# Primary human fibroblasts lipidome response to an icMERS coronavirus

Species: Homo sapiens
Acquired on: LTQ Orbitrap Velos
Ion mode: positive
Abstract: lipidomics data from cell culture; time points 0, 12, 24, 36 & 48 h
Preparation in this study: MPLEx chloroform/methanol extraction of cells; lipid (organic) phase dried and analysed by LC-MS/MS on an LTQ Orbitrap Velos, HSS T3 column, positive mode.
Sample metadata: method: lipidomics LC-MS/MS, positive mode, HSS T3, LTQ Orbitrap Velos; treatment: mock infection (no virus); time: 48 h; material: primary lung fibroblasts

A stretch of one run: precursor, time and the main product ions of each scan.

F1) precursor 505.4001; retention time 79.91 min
487.5137=100
447.3549=26
445.2753=21
496.9644=17
488.3582=17
489.2080=9
457.0471=6
252.8974=6
165.1154=6
347.2745=6

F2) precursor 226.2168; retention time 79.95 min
165.9751=100
208.1394=64
209.0967=29
184.1338=23
166.9503=22
180.0360=21
185.0359=21
86.1159=20
140.1350=17
181.2340=15

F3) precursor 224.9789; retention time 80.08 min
224.9790=100
166.9575=10
138.0005=8
179.0271=6
162.0005=3
196.9660=3
183.1128=2
164.9224=2
166.9795=1
207.1500=1

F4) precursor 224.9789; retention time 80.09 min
179.0388=100
207.2561=55
183.1708=19
165.0863=15
183.9927=12
189.2259=12
196.9237=9
125.0159=4
137.1062=4
206.1872=4

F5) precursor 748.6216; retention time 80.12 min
183.9870=100
364.2948=12
607.6368=8
730.9124=7
385.3062=5

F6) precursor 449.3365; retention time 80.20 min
431.4684=100
141.1767=84
291.1817=66
142.1435=45
290.2320=44
389.2346=44
289.1880=40
85.0497=40
391.3540=36
309.2419=25

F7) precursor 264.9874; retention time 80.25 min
222.9771=100
264.9871=67
223.9784=63
224.9791=27
221.9931=9
207.0033=7

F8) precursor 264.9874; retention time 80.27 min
247.2938=100
132.1017=72
207.1331=27
181.1477=22
205.2154=14
248.0561=12
237.2401=10
191.2277=10
149.1214=7
246.3108=6

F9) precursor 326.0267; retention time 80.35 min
265.9915=100
308.3713=99
267.1316=71
309.3329=23
268.1266=22
269.2589=16
291.2523=16
284.1217=15
211.1520=11
248.1688=8

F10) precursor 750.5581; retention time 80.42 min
626.7441=100
364.3240=56
390.4121=55
184.1046=39
732.7427=25
185.1290=22
733.5684=17
361.4149=16
707.4551=11
609.7630=10

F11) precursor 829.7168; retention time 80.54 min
184.0400=100
811.7571=35
573.6389=5
771.7485=5

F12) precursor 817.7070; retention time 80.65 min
183.9767=100
799.7079=26
185.0831=17
186.0435=6

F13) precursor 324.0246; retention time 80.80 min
306.2441=100
265.0644=85
264.0526=54
266.0570=27
183.1313=18
282.2260=17
221.1680=17
178.9626=13
296.0591=13
208.1790=11

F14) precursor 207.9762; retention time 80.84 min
207.9763=100
166.0869=3
166.9440=2
190.1246=2
190.1598=1
109.8705=1
190.9023=1
118.1253=1

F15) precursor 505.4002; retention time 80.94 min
487.4995=100
488.4887=36
447.3976=28
446.3156=12
445.3900=11
317.2294=10
469.8349=9
463.3796=7
496.9294=7
437.1984=7

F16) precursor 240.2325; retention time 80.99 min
181.9696=100
181.0741=76
223.2386=32
180.0676=30
100.1306=29
196.0772=19
86.1133=11
152.1561=8
155.1791=8
123.1406=6

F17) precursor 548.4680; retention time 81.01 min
475.4343=100
530.5574=79
531.4673=76
490.4313=74
489.3704=31
474.5500=28
540.1595=28
419.3637=21
305.1649=18
463.1389=16

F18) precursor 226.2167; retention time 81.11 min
166.1389=100
208.1975=70
167.2193=36
184.9697=27
181.1696=23
123.1505=22
209.1229=20
184.1897=13
186.0948=12
180.1006=11

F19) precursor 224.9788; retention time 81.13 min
224.9790=100
166.9575=11
179.0271=8
138.0005=6
162.0007=3
183.1126=2
164.9226=2
196.9661=1
197.0377=1
166.9794=1

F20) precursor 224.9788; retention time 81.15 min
179.1072=100
184.0750=30
165.1508=18
197.1258=14
179.7982=11
189.2368=11
183.0552=8
123.1380=8
147.1476=7
97.0735=5

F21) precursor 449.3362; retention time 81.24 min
431.4424=100
290.1612=66
291.2470=53
141.0874=36
391.2256=32
142.1400=24
389.2389=22
289.1652=22
99.0859=20
309.2953=13

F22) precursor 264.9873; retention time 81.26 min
222.9769=100
223.9781=69
264.9868=39
224.9789=28
221.9925=8
207.0031=5

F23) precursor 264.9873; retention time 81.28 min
133.1282=100
132.1274=85
247.2998=67
207.2051=18
181.1149=15
209.1590=13
151.1138=12
177.0052=11
229.1893=11
223.1915=10

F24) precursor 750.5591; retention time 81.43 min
626.6594=100
390.2949=73
364.2917=41
184.0731=38
732.7634=28
690.2046=21
387.4140=18
185.0197=16
665.4805=14
692.0544=13

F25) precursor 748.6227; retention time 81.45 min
183.9692=100
364.3642=13
730.8605=7
607.7342=7
731.6454=4

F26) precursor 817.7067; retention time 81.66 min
184.0032=100
799.7976=27
184.9749=19
186.1193=9

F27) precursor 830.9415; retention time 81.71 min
830.9413=100
831.1974=1
831.4149=1
831.3442=1
831.2726=1
830.6182=1
830.5477=1
830.4008=1

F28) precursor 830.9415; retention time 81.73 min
831.0654=100

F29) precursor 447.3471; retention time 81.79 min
289.1369=100
141.0571=82
307.2018=32
85.0632=23
99.0400=20
148.9448=7

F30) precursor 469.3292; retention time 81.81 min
469.3315=100
452.4111=75
451.4218=42
329.1861=40
409.3465=32
460.3444=20
410.2736=14
411.2540=13
460.9492=11
450.7796=9

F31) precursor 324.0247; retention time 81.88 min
307.2797=100
305.1974=93
264.1614=79
265.1589=66
266.1514=39
179.1328=33
263.2254=27
222.1838=18
296.3282=18
267.1470=15

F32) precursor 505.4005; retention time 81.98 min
487.5621=100
447.2753=15
446.2425=14
496.9352=13
459.4933=13
469.7054=8
486.8908=7
283.1595=7
488.5349=6
464.3767=5

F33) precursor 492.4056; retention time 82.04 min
447.4581=100
474.3625=68
475.3281=57
270.2505=29
433.2255=22
432.2361=19
434.2576=17
483.8967=13
464.5693=11
424.1557=10

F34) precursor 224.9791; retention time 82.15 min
224.9791=100
166.9575=12
138.0005=7
179.0273=5
183.1127=3
162.0005=2
196.9663=2
164.9227=2
166.9797=1
105.0336=1

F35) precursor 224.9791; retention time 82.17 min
179.0150=100
207.2535=82
184.0851=40
165.1250=24
167.1520=15
208.0930=9
123.0503=8
110.0338=7
161.1266=6
168.1873=6

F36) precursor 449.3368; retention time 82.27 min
431.5222=100
291.1867=72
141.0927=68
391.2873=47
99.0170=31
290.2287=25
308.3502=23
309.2881=23
389.3164=21
289.2696=15

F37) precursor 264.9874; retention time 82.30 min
222.9771=100
223.9783=70
264.9873=41
224.9791=26
221.9931=7

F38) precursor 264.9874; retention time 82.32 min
133.0700=100
247.3061=86
132.0609=83
134.1391=17
177.0924=17
207.0739=15
205.0900=14
181.0378=11
167.2057=10
146.1861=10

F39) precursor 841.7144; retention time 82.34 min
183.9717=100
823.7773=48
756.6263=21
782.8049=19
717.7555=10
783.7284=8
781.9892=8
559.5989=5
764.7686=5
585.6625=4

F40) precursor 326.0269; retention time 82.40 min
266.0424=100
309.2796=53
267.2109=53
308.3268=53
268.2590=31
284.1538=28
265.2973=24
200.2241=15
250.2000=14
197.1113=13

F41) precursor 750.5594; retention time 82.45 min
184.0735=100
185.0769=22
186.0771=10
124.9998=5
285.2452=4

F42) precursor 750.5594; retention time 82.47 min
626.6252=100
364.3586=83
390.4183=80
184.0983=59
387.2930=56
733.6930=37
663.6460=29
732.7834=28
185.0145=25
732.1518=24

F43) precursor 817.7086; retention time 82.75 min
183.9754=100
799.9646=26
185.0120=26
186.0156=8
799.2878=4

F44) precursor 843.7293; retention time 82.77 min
183.9564=100
825.7319=39
185.0311=7
783.7192=5

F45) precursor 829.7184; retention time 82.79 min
183.9662=100
811.8436=37
771.7656=7
769.7223=7

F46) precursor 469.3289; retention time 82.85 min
329.2368=100
451.3920=77
452.4294=63
409.3333=54
460.6983=36
411.2871=21
450.5428=17
430.6793=16
330.2151=10
426.4128=8

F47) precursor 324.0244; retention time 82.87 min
264.0396=100
265.1146=58
307.2838=44
210.1544=22
178.9566=22
266.2232=17
180.1029=12
245.1535=12
278.3400=11
297.1802=10

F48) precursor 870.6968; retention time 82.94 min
184.0218=100
852.8482=29
811.8716=28
785.7760=26
812.8134=15
853.9562=12
810.4173=12
729.8667=9
614.7170=8
686.1087=8

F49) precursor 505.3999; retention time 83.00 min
487.5050=100
447.2750=46
445.3750=39
497.2004=34
488.5150=21
459.5342=14
469.5389=13
273.2822=10
279.2482=8
446.2425=8

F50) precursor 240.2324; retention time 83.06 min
181.1562=100
182.0160=89
180.0586=53
222.2659=50
100.1165=24
166.1557=15
205.2136=14
194.1654=13
223.1904=12
198.1126=11

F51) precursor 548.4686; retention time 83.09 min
475.4597=100
530.6418=44
531.4788=37
489.4345=19
488.4965=17
539.9227=15
490.3343=15
461.5124=14
305.2045=12
418.4237=12

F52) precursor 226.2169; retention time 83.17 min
166.1183=100
208.2284=97
167.1147=59
185.1398=50
86.1011=38
181.0854=32
152.1526=23
209.2367=20
184.1547=18
210.1158=16

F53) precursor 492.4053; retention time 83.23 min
447.4908=100
474.5102=80
475.5349=61
433.3951=54
434.4630=46
432.4807=35
484.4867=34
270.2805=29
483.4750=16
405.3581=12

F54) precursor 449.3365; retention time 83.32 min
431.4486=100
291.2090=58
290.2309=53
141.1021=38
142.0852=31
289.3150=29
391.1824=29
309.2379=22
433.2958=18
389.3421=18

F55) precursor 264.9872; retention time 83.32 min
222.9770=100
264.9870=69
223.9782=64
224.9790=28
221.9932=8
207.0036=5

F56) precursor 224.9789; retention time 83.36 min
224.9790=100
166.9574=12
179.0272=6
138.0005=4
183.1127=2
162.0005=2
196.9663=2
164.9224=1
197.0380=1
166.9799=1

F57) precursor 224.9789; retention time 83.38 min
179.0810=100
207.2056=96
197.2030=28
165.0293=21
183.9966=13
183.2046=11
123.1306=9
180.9476=7
111.1295=5
139.1464=5

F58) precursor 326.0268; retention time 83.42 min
266.1835=100
308.3104=75
267.1244=44
309.2718=25
225.2856=14
284.2112=13
307.3606=11
270.2823=10
268.3163=9
265.2807=9

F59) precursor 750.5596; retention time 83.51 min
626.7040=100
184.0385=90
732.7038=78
364.3723=77
390.4040=55
690.7982=29
387.2980=20
392.2662=19
185.0454=19
692.3762=15

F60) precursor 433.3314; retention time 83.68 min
289.1352=100
275.1213=82
126.9756=75
141.0091=69
415.3466=56
293.1404=29
320.9381=28
416.2748=28
323.0563=24
307.1840=24
